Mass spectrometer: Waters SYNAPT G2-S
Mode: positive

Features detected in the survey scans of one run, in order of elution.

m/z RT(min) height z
250.070 16.19 9.1e2 -
263.096 16.27 1.5e3 -
237.053 16.31 9.7e2 -
320.151 16.40 1.3e3 -
156.958 16.40 9.0e2 -
136.009 16.41 9.3e2 -
149.023 16.56 9.8e2 -
119.014 16.61 9.6e2 -
279.127 16.63 1.4e3 -
262.053 16.72 1.0e3 -
191.068 16.75 1.8e3 -
768.669 16.77 9.7e2 -
141.034 16.80 1.4e3 1
806.682 16.80 9.5e2 -
284.320 16.80 9.1e2 -
834.710 16.80 8.7e2 -
337.083 16.80 1.4e3 -
808.698 16.85 1.8e3 1
782.683 16.85 1.2e3 1
795.685 16.85 9.1e2 -
822.712 16.85 1.9e3 -
796.697 16.85 1.3e3 -
834.712 16.85 1.1e3 -
810.710 16.85 1.1e3 -
846.711 16.85 9.7e2 -
898.737 16.85 9.6e2 -
794.683 16.86 1.7e3 -
820.696 16.86 1.6e3 1
297.138 16.86 1.1e3 -
149.023 16.86 9.2e2 -
874.743 16.86 8.7e2 -
823.716 16.89 9.0e2 1
848.725 16.92 1.5e3 1
161.040 16.92 1.2e3 -
836.726 16.92 1.2e3 1
796.697 16.95 1.2e3 -
360.348 16.96 8.1e2 -
808.700 16.99 9.0e2 -
824.723 17.01 8.2e2 -
160.042 17.11 1.0e3 -
876.750 17.19 1.2e3 -
848.726 17.19 1.1e3 -
796.698 17.19 1.2e3 -
874.740 17.19 1.1e3 -
836.725 17.23 1.3e3 -
824.727 17.27 1.4e3 -
235.053 17.28 1.1e4 -
249.068 17.28 3.4e3 -
850.741 17.29 1.8e3 -
838.742 17.29 9.0e2 1
902.769 17.29 1.4e3 -
837.731 17.29 8.4e2 -
825.732 17.30 9.1e2 -
877.759 17.30 8.3e2 -
878.765 17.31 1.1e3 -
334.167 17.41 8.3e2 -
236.055 17.45 1.3e3 -
838.745 17.48 9.1e2 1
876.755 17.53 1.6e3 -
878.771 17.53 8.8e2 -
852.760 17.53 8.5e2 -
238.102 17.53 8.5e2 -
851.744 17.53 1.1e3 1
115.019 17.54 2.3e3 -
864.756 17.54 9.7e2 -
904.782 17.54 8.3e2 1
381.123 17.57 8.7e2 -
298.168 17.61 9.6e2 -
324.182 17.63 2.4e3 -
320.151 17.63 1.9e3 1
212.088 17.70 7.2e3 -
161.040 17.70 2.0e3 1
297.136 17.70 1.8e3 -
103.020 17.70 1.5e3 -
263.050 17.70 1.3e3 -
255.128 17.70 4.5e3 -
346.166 17.70 3.3e3 -
279.127 17.72 2.1e3 -
338.161 17.73 1.7e3 -
349.099 17.76 4.2e3 1
141.034 17.76 2.4e3 -
149.024 17.76 1.6e3 -
444.155 17.76 8.3e2 -
364.175 17.76 1.1e3 -
136.011 17.76 9.3e2 -
176.069 17.77 3.3e3 -
263.096 17.77 1.8e3 -
194.972 17.77 8.2e2 -
149.023 17.88 1.7e3 -
237.017 17.90 3.5e3 -
295.121 17.90 1.0e3 -
388.129 17.90 9.1e2 -
219.007 17.91 1.4e3 -
81.069 17.92 1.1e3 -
191.068 17.93 3.6e3 -
866.275 17.93 2.0e3 -
456.173 17.93 1.1e3 -
136.009 17.93 1.2e3 -
353.094 17.93 1.0e3 -
281.143 17.94 2.3e3 -
156.958 17.94 1.9e3 -
104.999 17.94 1.3e3 -
133.029 17.94 1.2e3 -
946.775 17.94 8.8e2 2
261.052 17.94 1.3e4 1
337.083 17.94 3.2e3 1
119.014 17.94 1.6e3 -
333.321 17.94 1.2e3 -
213.089 17.94 9.6e2 -
444.159 17.94 9.3e2 -
132.015 17.94 9.2e2 -
317.075 17.94 8.2e2 -
334.166 17.94 9.9e2 -
71.049 17.97 1.3e3 -
381.200 17.97 9.1e2 -
824.726 17.99 8.2e2 -
322.167 18.10 1.5e3 1
113.003 18.11 1.4e3 -
655.218 18.14 1.7e3 -
867.278 18.14 8.1e2 -
919.279 18.14 9.0e2 2
161.040 18.17 2.2e3 -
1106.805 18.21 8.2e2 -
213.091 18.22 9.1e2 -
473.376 18.22 8.2e2 -
814.249 18.32 9.9e2 -
240.224 18.39 1.6e3 -
333.322 18.39 1.2e3 -
443.159 18.42 1.6e3 -
132.099 18.45 8.5e2 -
444.158 18.45 8.4e2 -
866.276 18.45 1.9e3 -
850.743 18.46 8.5e2 -
655.215 18.63 1.3e3 -
974.277 18.64 8.1e2 -
244.113 18.69 1.1e3 -
322.167 18.76 1.0e3 1
133.029 18.83 1.0e3 -
295.121 18.83 1.3e3 -
350.102 18.83 1.1e3 -
136.009 18.83 8.7e2 -
284.321 18.84 2.1e3 -
324.183 18.84 1.3e3 -
364.175 18.85 8.4e2 -
866.282 18.85 1.4e3 -
320.151 18.85 1.4e3 -
654.217 18.86 4.2e3 -
946.775 18.86 8.6e2 -
262.054 18.91 2.3e3 -
263.097 18.92 1.4e3 -
268.254 18.92 9.5e2 -
656.215 18.92 8.7e2 -
456.173 19.00 1.1e3 -
333.321 19.06 1.0e3 -
150.109 19.08 3.4e3 -
297.137 19.08 1.2e3 -
920.277 19.08 8.4e2 -
136.010 19.08 8.2e2 -
338.161 19.09 1.3e3 -
919.276 19.09 8.5e2 -
263.050 19.09 1.4e3 -
156.958 19.09 1.4e3 -
337.083 19.15 2.7e3 -
551.606 19.17 8.9e2 -
946.777 19.31 8.3e2 -
124.085 19.31 8.3e2 -
297.137 19.32 1.0e3 -
867.278 19.38 8.7e2 -
240.224 19.45 2.0e3 -
919.276 19.55 8.7e2 -
656.216 19.55 8.6e2 -
443.160 19.55 1.6e3 -
814.244 19.55 9.0e2 -
136.009 19.60 8.8e2 -
71.049 19.61 1.0e3 -
119.014 19.76 1.3e3 -
343.282 19.79 9.9e2 -
655.222 19.85 1.1e3 -
360.349 19.96 1.5e3 1
333.322 20.04 1.2e3 -
132.099 20.04 1.2e3 -
279.127 20.04 8.4e2 -
149.023 20.21 1.2e3 -
866.270 20.24 8.2e2 1
236.055 20.28 1.2e3 -
655.218 20.29 1.2e3 -
320.152 20.30 8.6e2 -
263.049 20.31 1.0e3 -
443.160 20.37 1.5e3 -
866.277 20.37 1.3e3 -
350.101 20.37 1.0e3 -
81.070 20.41 8.2e2 -
219.007 20.42 1.0e3 -
136.009 20.53 9.1e2 -
263.050 20.53 8.9e2 -
655.213 20.54 8.3e2 -
149.023 20.70 1.2e3 -
194.972 20.70 9.2e2 -
237.052 20.87 8.2e2 -
105.000 20.98 9.0e2 -
550.603 21.01 1.8e3 -
251.027 21.01 8.4e2 -
176.069 21.04 9.3e2 -
301.274 21.04 8.3e2 -
88.075 21.14 1.0e3 -
275.040 21.18 8.3e2 -
350.105 21.35 8.3e2 -
456.173 21.39 9.0e2 1
119.014 21.44 1.0e3 -
132.100 21.45 9.5e2 -
113.004 21.60 1.1e3 -
655.225 21.73 8.6e2 -
411.094 21.80 8.1e2 -
237.051 21.87 1.0e3 -
133.029 21.90 1.0e3 -
275.039 21.90 1.1e3 -
156.958 21.90 9.4e2 -
268.254 22.15 8.1e2 -
360.349 22.15 1.3e3 -
337.091 22.15 1.1e3 -
219.007 22.16 9.2e2 -
176.069 22.29 8.6e2 -
149.023 22.33 1.0e3 -
237.051 22.38 1.3e3 -
136.010 22.39 8.1e2 -
250.070 22.39 8.8e2 -
149.023 22.77 1.1e3 -
655.218 22.78 1.2e3 1
156.958 22.80 8.2e2 -
350.102 22.81 8.4e2 -
237.052 22.82 1.4e3 -
343.282 22.82 8.3e2 -
119.014 22.83 9.5e2 -
411.094 22.83 9.1e2 -
219.007 22.83 8.7e2 -
132.099 22.83 8.5e2 -
88.075 22.86 9.5e2 -
255.128 23.08 1.3e3 1
176.069 23.09 8.4e2 -
866.279 23.18 1.1e3 -
250.070 23.19 9.9e2 -
149.023 23.31 1.1e3 -
456.173 23.32 8.2e2 -
250.071 23.49 8.6e2 -
237.053 23.50 1.3e3 -
337.087 23.52 1.5e3 -
655.220 23.53 9.6e2 -
320.152 23.54 9.0e2 -
447.114 23.61 1.1e3 -
456.173 23.64 8.8e2 -
279.127 23.78 9.7e2 -
132.100 23.78 9.2e2 -
237.051 23.80 1.6e3 -
237.055 23.83 1.2e3 -
866.279 23.95 1.2e3 -
655.225 23.97 8.6e2 -
337.090 24.04 1.2e3 -
866.284 24.06 9.5e2 1
866.277 24.27 1.2e3 -
176.069 24.32 8.1e2 -
